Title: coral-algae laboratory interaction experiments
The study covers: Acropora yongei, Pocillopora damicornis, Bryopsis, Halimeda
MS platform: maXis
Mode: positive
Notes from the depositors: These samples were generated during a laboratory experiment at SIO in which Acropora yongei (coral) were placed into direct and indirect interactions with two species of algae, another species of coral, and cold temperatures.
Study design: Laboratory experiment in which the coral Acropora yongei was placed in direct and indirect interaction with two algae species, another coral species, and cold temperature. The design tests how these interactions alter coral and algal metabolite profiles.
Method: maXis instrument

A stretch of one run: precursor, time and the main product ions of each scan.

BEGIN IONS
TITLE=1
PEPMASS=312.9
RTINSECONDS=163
184.8 15
185.9 15
207.9 14
224.9 16
237.4 14
242.9 14
251.9 26
258.9 67
259.9 34
260.9 25
261.9 14
263.9 24
276.6 15
276.9 100
278.9 18
279.9 15
282.9 14
290.9 23
294.9 32
296.9 16
299.9 14
312.9 16
END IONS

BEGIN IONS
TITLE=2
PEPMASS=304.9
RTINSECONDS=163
172.4 25
185.9 31
192.2 20
195.9 36
206.9 22
209.9 34
214.9 22
217.9 21
224.9 48
227.9 100
228.9 22
237.9 51
245.9 36
248.9 24
253.9 22
255.9 27
261.9 23
262.9 25
263.9 32
264.9 22
269.9 21
291.9 21
END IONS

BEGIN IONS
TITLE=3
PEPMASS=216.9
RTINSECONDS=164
92.9 35
98.0 25
102.0 27
116.9 30
129.0 26
143.5 32
146.9 26
154.9 51
155.0 28
156.9 33
157.9 30
165.9 26
180.9 51
182.9 51
183.9 36
186.9 26
188.9 26
192.4 26
194.0 34
194.9 32
198.9 100
208.9 43
END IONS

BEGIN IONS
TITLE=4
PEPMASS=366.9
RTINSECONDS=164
192.4 56
212.9 53
228.9 51
253.4 40
270.9 43
275.4 41
278.9 45
279.9 43
282.9 42
282.9 49
287.0 47
300.9 100
305.9 79
306.0 43
315.9 47
317.9 66
321.2 46
323.2 54
324.2 44
338.9 47
346.9 44
364.9 44
END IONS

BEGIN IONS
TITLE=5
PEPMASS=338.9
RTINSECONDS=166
233.9 62
234.9 100
241.9 50
253.4 52
253.9 81
254.9 71
256.0 47
258.9 50
260.9 53
264.4 60
272.9 50
278.9 68
279.1 50
281.9 56
287.1 50
291.4 47
291.4 50
291.9 79
297.0 49
298.9 50
301.9 48
308.9 52
END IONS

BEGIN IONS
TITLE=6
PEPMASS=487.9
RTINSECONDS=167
88.0 33
285.2 37
331.7 37
332.9 63
338.9 38
339.8 34
349.3 34
350.7 36
350.9 48
368.9 41
377.8 37
390.8 36
392.8 100
409.8 37
410.9 99
411.8 42
413.0 38
420.4 37
420.4 34
427.8 35
428.8 73
430.8 55
END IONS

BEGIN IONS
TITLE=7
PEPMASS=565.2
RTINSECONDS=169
136.1 100
137.0 33
275.4 27
313.9 29
365.9 25
372.4 23
386.4 25
401.8 30
405.1 28
409.0 30
410.9 31
415.1 35
419.8 31
428.8 24
440.1 31
446.8 26
450.4 31
452.8 26
485.9 33
490.8 27
497.8 24
500.8 25
END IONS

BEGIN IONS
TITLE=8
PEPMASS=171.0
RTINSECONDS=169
53.5 17
68.5 26
89.0 28
89.0 21
89.5 19
98.0 31
103.0 22
107.0 30
107.5 25
116.0 33
116.9 100
119.1 9
121.0 23
123.0 17
125.0 26
127.9 18
134.9 18
142.0 24
151.0 28
164.5 17
END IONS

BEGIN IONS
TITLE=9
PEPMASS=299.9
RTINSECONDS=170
136.1 89
147.0 43
185.9 50
194.9 73
204.9 45
212.9 100
216.9 49
221.9 42
225.4 51
225.4 45
233.9 44
241.9 42
243.0 54
244.9 48
259.9 44
261.4 50
261.9 46
264.9 46
270.9 46
271.2 46
279.9 47
290.9 79
END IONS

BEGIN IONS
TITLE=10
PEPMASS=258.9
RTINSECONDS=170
107.0 44
116.0 35
125.0 34
143.9 33
147.9 33
155.0 32
176.9 32
180.9 43
183.3 36
194.9 64
198.9 93
199.9 36
200.9 34
200.9 37
206.9 32
206.9 34
212.9 51
216.9 100
218.9 33
223.9 36
235.0 61
236.9 52
END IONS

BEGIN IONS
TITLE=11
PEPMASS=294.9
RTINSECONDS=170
93.1 38
136.1 61
164.9 42
165.9 52
199.9 42
206.9 48
209.0 40
214.4 40
215.0 39
215.9 47
216.4 42
217.9 40
242.9 40
253.9 42
258.0 53
258.9 52
261.9 46
265.9 44
271.9 44
276.0 47
276.9 100
277.9 44
END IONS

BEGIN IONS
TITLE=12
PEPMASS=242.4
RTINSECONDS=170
98.0 20
128.9 26
139.0 22
146.9 19
165.6 22
174.9 22
176.4 20
185.9 54
191.4 22
193.0 20
194.9 34
195.4 22
198.9 30
201.0 23
203.9 34
208.0 22
209.0 20
210.9 21
212.9 27
221.9 23
230.9 100
231.0 22
END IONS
